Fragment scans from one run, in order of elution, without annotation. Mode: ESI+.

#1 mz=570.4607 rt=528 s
{75.0673, 6}|{89.0616, 44}|{117.0929, 7}|{133.0875, 24}|{177.1099, 20}|{190.9262, 6}|{191.0811, 6}|{221.1399, 10}|{226.9523, 5}|{227.0116, 5}|{302.2467, 10}|{315.8558, 8}|{327.2021, 5}|{327.3556, 6}|{331.2206, 5}|{367.2115, 6}|{371.1618, 12}|{371.2264, 31}|{372.2303, 12}|{373.2370, 7}|{435.1019, 7}|{490.7596, 5}|{522.1806, 6}|{537.4691, 6}|{539.5062, 5}|{553.4299, 8}|{554.4296, 10}|{570.4547, 100}

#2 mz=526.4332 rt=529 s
{89.0610, 23}|{96.9253, 3}|{133.0853, 16}|{134.0833, 3}|{177.1116, 8}|{184.0247, 3}|{249.9947, 3}|{265.1074, 4}|{302.2374, 6}|{305.0677, 3}|{305.0995, 4}|{315.2864, 3}|{327.1998, 98}|{328.2067, 7}|{338.1730, 3}|{339.2935, 5}|{341.1813, 3}|{396.1709, 4}|{399.7458, 3}|{422.2050, 3}|{436.1548, 3}|{449.1975, 5}|{463.6654, 3}|{486.0900, 4}|{496.2382, 3}|{503.6989, 4}|{509.4029, 33}|{526.4305, 100}

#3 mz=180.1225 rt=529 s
{84.0772, 32}|{94.0374, 26}|{116.0025, 30}|{117.9790, 25}|{119.0492, 34}|{120.0831, 37}|{149.0168, 38}|{153.9592, 32}|{159.7973, 29}|{168.7972, 87}|{169.1168, 33}|{176.0159, 28}|{178.1242, 100}|{178.1858, 14}

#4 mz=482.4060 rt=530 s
{89.0576, 27}|{133.0851, 18}|{137.1328, 8}|{169.0448, 9}|{170.9821, 8}|{172.9062, 6}|{195.1159, 7}|{220.0481, 7}|{262.9189, 8}|{276.2416, 7}|{283.1348, 8}|{283.1753, 100}|{284.1638, 7}|{302.2435, 8}|{328.9232, 6}|{382.2310, 9}|{398.9001, 5}|{413.9464, 6}|{425.1056, 8}|{437.1350, 6}|{437.2116, 5}|{438.8123, 8}|{460.1369, 8}|{465.3838, 14}|{466.2821, 6}|{466.3739, 9}|{467.1566, 6}|{482.4103, 50}

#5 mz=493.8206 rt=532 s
{140.0736, 1}|{154.0857, 1}|{195.1056, 1}|{209.1205, 1}|{213.1377, 1}|{238.1086, 1}|{283.1906, 1}|{297.6997, 3}|{310.1881, 1}|{317.2051, 2}|{317.7137, 3}|{318.1646, 1}|{323.6821, 2}|{331.1608, 2}|{339.2418, 2}|{343.1707, 2}|{366.7268, 1}|{368.2323, 2}|{378.7407, 3}|{393.7517, 1}|{423.2795, 2}|{435.2589, 1}|{452.3279, 2}|{463.2062, 2}|{471.8257, 2}|{479.8270, 2}|{485.3150, 3}|{493.8219, 100}

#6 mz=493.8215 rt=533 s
{95.0831, 2}|{140.0690, 2}|{216.1388, 2}|{220.1123, 2}|{253.1450, 2}|{270.1729, 3}|{285.6910, 2}|{302.2395, 2}|{315.1957, 3}|{332.1964, 2}|{337.2098, 3}|{366.7288, 4}|{374.2487, 2}|{393.7378, 2}|{430.7935, 2}|{437.2104, 2}|{456.1903, 3}|{465.7441, 2}|{471.2163, 2}|{471.8238, 2}|{479.8236, 5}|{480.2530, 2}|{480.3189, 2}|{482.8306, 2}|{484.8222, 4}|{485.3149, 2}|{485.3844, 2}|{493.8210, 100}

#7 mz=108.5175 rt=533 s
{77.9988, 11}|{86.0052, 13}|{87.0042, 100}|{88.9507, 4}|{95.0100, 19}|{96.0089, 64}|{98.0141, 20}|{104.0337, 7}|{105.0146, 11}

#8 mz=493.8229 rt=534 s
{114.0951, 12}|{137.1340, 11}|{153.1246, 9}|{157.8989, 7}|{160.0498, 6}|{183.0417, 6}|{194.1070, 9}|{195.0776, 15}|{213.0625, 10}|{244.9397, 8}|{342.1916, 7}|{354.6706, 9}|{360.1940, 7}|{363.1550, 9}|{364.2220, 8}|{373.7547, 13}|{377.9167, 10}|{388.9413, 7}|{393.1576, 7}|{413.3369, 21}|{417.1128, 8}|{423.7796, 8}|{435.2054, 10}|{456.2261, 7}|{465.1652, 8}|{469.0680, 10}|{491.2662, 7}|{493.8191, 100}

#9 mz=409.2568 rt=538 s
{82.0245, 9}|{91.0543, 7}|{129.9770, 7}|{141.9611, 8}|{148.9739, 7}|{159.1034, 7}|{159.9672, 8}|{169.0414, 14}|{175.9885, 9}|{185.1492, 9}|{197.0496, 7}|{201.1732, 7}|{209.0885, 10}|{213.1485, 12}|{216.9717, 7}|{226.8428, 9}|{241.2131, 21}|{264.2564, 10}|{273.1957, 10}|{285.1312, 7}|{301.1448, 7}|{303.1844, 9}|{323.1905, 7}|{335.1845, 8}|{339.1661, 11}|{349.1286, 8}|{384.1690, 9}|{409.2564, 100}

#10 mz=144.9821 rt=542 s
{99.9824, 10}|{102.0680, 13}|{113.9631, 9}|{116.9720, 6}|{117.9738, 8}|{121.9657, 100}|{122.0210, 17}|{123.9055, 4}|{131.9634, 7}|{144.9816, 81}

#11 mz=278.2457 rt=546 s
{149.1345, 4}|{154.9389, 8}|{201.9197, 6}|{213.2016, 5}|{231.9286, 3}|{233.9328, 10}|{245.2348, 4}|{270.9377, 5}|{278.2469, 100}

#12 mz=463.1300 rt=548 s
{91.0561, 12}|{155.0131, 21}|{180.9208, 14}|{183.0415, 22}|{207.0345, 22}|{223.0692, 30}|{224.0645, 21}|{225.0430, 100}|{226.0464, 16}|{251.2055, 11}|{278.2506, 16}|{281.0510, 16}|{283.0330, 19}|{297.0844, 33}|{298.0872, 17}|{299.0645, 57}|{300.0603, 22}|{337.2769, 14}|{339.2940, 45}|{355.0852, 15}|{371.0956, 19}|{373.0955, 17}|{405.2695, 21}|{429.0847, 21}|{433.3880, 13}|{447.2836, 31}|{450.4177, 14}|{461.2842, 32}

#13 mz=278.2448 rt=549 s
{80.9463, 5}|{81.0694, 7}|{111.0462, 6}|{124.0874, 5}|{156.8918, 5}|{175.0246, 5}|{187.0266, 5}|{192.9086, 6}|{221.1884, 6}|{224.1710, 6}|{237.0038, 3}|{241.1681, 3}|{248.0881, 4}|{254.9475, 13}|{260.0266, 5}|{278.2470, 100}

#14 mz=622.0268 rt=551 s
{120.9977, 4}|{155.1078, 4}|{174.0123, 3}|{179.1447, 3}|{210.9042, 3}|{227.0911, 5}|{230.7976, 3}|{241.0570, 3}|{245.9389, 4}|{246.9237, 4}|{247.9305, 7}|{288.9377, 4}|{289.9364, 4}|{311.2584, 3}|{332.9358, 4}|{370.9635, 3}|{444.7902, 3}|{450.9965, 3}|{475.9945, 4}|{482.8068, 3}|{540.0139, 12}|{540.2346, 4}|{558.0153, 5}|{559.1772, 4}|{590.3184, 3}|{605.3047, 3}|{619.4142, 7}|{622.0284, 100}

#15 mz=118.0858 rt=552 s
{76.9233, 7}|{118.0868, 100}

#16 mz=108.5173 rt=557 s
{87.0083, 72}|{96.0113, 72}|{98.0120, 100}|{105.0149, 63}

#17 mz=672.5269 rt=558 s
{82.9052, 10}|{86.0986, 9}|{89.0589, 33}|{90.0634, 12}|{133.0839, 78}|{177.1093, 19}|{207.0426, 10}|{247.0921, 10}|{273.0781, 11}|{279.1349, 10}|{319.0522, 10}|{348.8896, 12}|{351.2577, 15}|{377.8990, 12}|{378.1953, 10}|{391.0406, 14}|{431.9913, 10}|{459.2761, 35}|{465.3034, 10}|{474.7647, 12}|{511.1909, 10}|{532.9215, 20}|{538.8413, 12}|{553.8398, 10}|{616.7405, 10}|{633.0351, 12}|{655.4313, 12}|{672.5314, 100}

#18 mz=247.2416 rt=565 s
{79.0527, 16}|{81.0691, 14}|{91.1158, 6}|{95.0844, 7}|{97.1005, 6}|{98.1044, 7}|{107.0828, 9}|{121.1001, 28}|{122.1010, 8}|{123.1153, 5}|{135.1161, 20}|{137.1394, 20}|{149.1313, 27}|{163.1343, 7}|{165.1679, 10}|{177.1604, 10}|{187.1231, 6}|{191.1832, 5}|{232.1022, 4}|{244.1103, 8}|{247.2435, 100}

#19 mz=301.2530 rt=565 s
{97.1026, 4}|{111.1178, 5}|{121.0972, 3}|{122.1013, 4}|{128.1070, 4}|{154.1214, 3}|{159.8825, 4}|{163.1468, 3}|{164.0401, 4}|{170.1215, 4}|{178.8116, 5}|{180.9508, 3}|{181.0510, 3}|{188.1286, 6}|{198.1929, 5}|{214.0737, 4}|{230.8970, 4}|{240.2283, 4}|{247.2438, 4}|{255.2065, 4}|{265.2503, 4}|{266.2542, 9}|{280.0681, 3}|{282.2327, 4}|{282.2808, 77}|{283.2827, 38}|{299.3593, 3}|{301.2550, 100}

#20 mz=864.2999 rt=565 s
{259.1147, 3}|{301.2535, 100}|{301.7522, 33}|{301.9218, 4}|{302.2597, 16}|{302.7582, 6}|{304.2600, 40}|{305.2626, 5}|{310.2388, 6}|{311.2598, 4}|{441.8895, 34}|{442.3899, 22}|{442.8972, 13}|{443.3843, 5}|{446.3795, 3}|{450.8911, 4}|{462.4007, 5}|{463.4111, 6}|{463.9358, 4}|{582.4564, 3}|{582.5272, 52}|{582.8853, 4}|{583.0291, 47}|{583.1052, 3}|{583.5364, 8}|{584.0201, 3}|{585.0127, 4}|{585.5291, 5}

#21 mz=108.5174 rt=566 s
{87.0038, 40}|{96.0098, 100}

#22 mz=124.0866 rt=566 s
{115.9666, 8}|{124.0857, 100}

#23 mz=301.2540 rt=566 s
{81.0728, 13}|{83.0837, 27}|{95.0869, 11}|{97.1022, 14}|{114.0717, 9}|{125.1341, 17}|{128.1041, 11}|{135.1160, 22}|{137.0567, 9}|{139.9552, 13}|{156.0460, 14}|{162.9064, 9}|{179.1199, 10}|{181.1591, 9}|{182.1632, 16}|{184.1616, 9}|{185.8900, 9}|{220.8680, 11}|{224.2374, 10}|{225.2300, 9}|{242.0876, 10}|{243.1505, 10}|{248.2596, 11}|{275.9340, 17}|{282.2798, 65}|{283.2102, 9}|{283.2802, 78}|{301.2510, 100}

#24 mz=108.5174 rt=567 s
{86.0106, 16}|{87.0044, 39}|{95.0117, 16}|{96.0093, 64}|{98.0146, 100}|{101.0116, 13}

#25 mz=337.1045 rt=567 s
{89.0771, 5}|{139.1087, 7}|{151.0911, 5}|{171.0337, 6}|{173.0155, 7}|{204.9309, 4}|{219.9100, 7}|{234.9471, 5}|{267.9764, 3}|{276.1269, 6}|{280.9542, 6}|{296.3347, 8}|{297.0161, 4}|{337.1070, 100}

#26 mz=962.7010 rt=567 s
{199.1826, 15}|{227.1776, 28}|{267.2392, 12}|{295.2416, 12}|{340.2617, 14}|{341.2636, 11}|{352.2586, 11}|{370.2922, 13}|{453.3416, 46}|{476.9174, 13}|{482.3625, 19}|{510.3372, 12}|{511.3710, 21}|{559.9405, 12}|{567.4358, 15}|{600.4123, 12}|{623.4459, 33}|{624.4539, 14}|{691.5078, 14}|{691.5707, 14}|{736.5324, 66}|{806.4573, 12}|{831.6402, 11}|{849.6177, 27}|{850.6287, 22}|{921.9698, 11}|{922.0459, 11}|{962.7019, 100}

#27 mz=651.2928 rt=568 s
{193.0320, 9}|{229.0486, 12}|{238.1561, 8}|{239.1491, 8}|{249.1009, 8}|{337.1130, 15}|{337.1439, 11}|{362.8277, 8}|{366.2378, 8}|{373.0817, 9}|{420.7201, 11}|{431.1130, 9}|{443.1722, 11}|{458.2459, 11}|{473.1632, 10}|{473.2362, 16}|{491.2141, 9}|{498.1719, 18}|{499.1717, 12}|{510.3230, 8}|{531.2333, 13}|{533.2194, 8}|{547.2325, 20}|{557.2120, 8}|{607.2575, 99}|{608.2474, 26}|{631.0519, 11}|{651.2908, 100}

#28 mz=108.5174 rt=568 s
{78.0007, 35}|{86.0059, 57}|{87.0042, 83}|{96.0109, 100}|{97.0122, 42}|{98.0124, 31}|{99.0139, 34}

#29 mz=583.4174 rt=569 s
{93.0735, 10}|{132.9914, 11}|{133.0897, 15}|{156.0882, 9}|{157.1001, 11}|{181.1312, 8}|{192.1467, 8}|{196.1268, 8}|{201.1518, 8}|{210.1343, 8}|{219.1164, 11}|{221.1305, 11}|{222.2195, 9}|{229.1626, 9}|{265.1965, 8}|{295.2030, 10}|{302.7968, 8}|{304.2602, 100}|{305.2722, 22}|{359.2284, 7}|{419.0083, 8}|{425.2881, 8}|{461.3110, 8}|{482.3447, 8}|{499.1271, 8}|{567.4550, 15}|{570.2067, 12}|{583.4108, 51}

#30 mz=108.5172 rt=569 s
{85.0064, 25}|{87.0048, 46}|{89.0090, 41}|{95.0122, 31}|{95.0294, 36}|{96.0102, 100}|{105.0154, 36}

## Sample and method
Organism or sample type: Citrus sinensis
Mass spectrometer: maXis 4G
Preparation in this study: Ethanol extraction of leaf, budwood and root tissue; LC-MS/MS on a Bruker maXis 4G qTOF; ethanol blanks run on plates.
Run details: disease rating: 1; genotype: rootstock 897 (Cleo x Flying Dragon Trifoliate); setting: orchard grove; strain: Ruby Red scion; health: Non-Survivor; extract: ethanol; material: Budwood
Dataset: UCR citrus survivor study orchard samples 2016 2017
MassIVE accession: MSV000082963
